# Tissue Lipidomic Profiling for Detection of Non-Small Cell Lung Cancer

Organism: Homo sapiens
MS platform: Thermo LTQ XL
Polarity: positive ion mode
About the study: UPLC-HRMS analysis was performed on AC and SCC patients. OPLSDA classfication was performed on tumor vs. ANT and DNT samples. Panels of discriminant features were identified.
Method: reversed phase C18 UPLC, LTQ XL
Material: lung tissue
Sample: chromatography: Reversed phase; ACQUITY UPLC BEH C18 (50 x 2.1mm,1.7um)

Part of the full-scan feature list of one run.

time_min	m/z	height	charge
14.42	234.1329	3.5e3	-
14.42	194.1169	3.2e3	-
14.42	1229.6475	3.0e3	-
14.42	780.6297	2.3e3	-
14.44	814.6290	3.5e4	-
14.44	136.0610	1.0e4	-
14.44	199.1348	5.8e3	-
14.44	256.1749	4.5e3	-
14.44	592.5731	4.1e3	-
14.44	644.6033	4.0e3	-
14.44	422.3069	3.6e3	-
14.44	636.5616	3.5e3	-
14.44	126.0543	3.0e3	-
14.44	691.5250	2.5e3	-
14.45	778.5721	5.8e4	1
14.45	824.6507	2.4e4	1
14.45	124.0944	8.9e3	-
14.45	644.5940	6.4e3	1
14.45	318.2991	4.3e3	-
14.45	137.0452	2.3e3	-
14.45	172.1517	1.9e3	-
14.47	158.9645	6.9e3	-
14.47	244.1928	6.7e3	-
14.47	338.3320	6.5e3	-
14.47	385.3575	5.2e3	-
14.47	644.5581	4.3e3	-
14.47	186.0452	4.3e3	-
14.47	163.1323	4.2e3	-
14.47	800.5521	4.1e3	1
14.47	188.1276	3.1e3	-
14.47	135.0023	3.0e3	-
14.47	428.3824	2.9e3	-
14.47	176.0911	2.8e3	-
14.47	666.5765	2.6e3	-
14.47	158.0806	2.4e3	-
14.47	68.7685	2.2e3	-
14.49	384.3258	3.5e3	-
14.49	301.1434	2.3e3	-
14.49	336.3252	2.3e3	-
14.49	200.1277	2.1e3	-
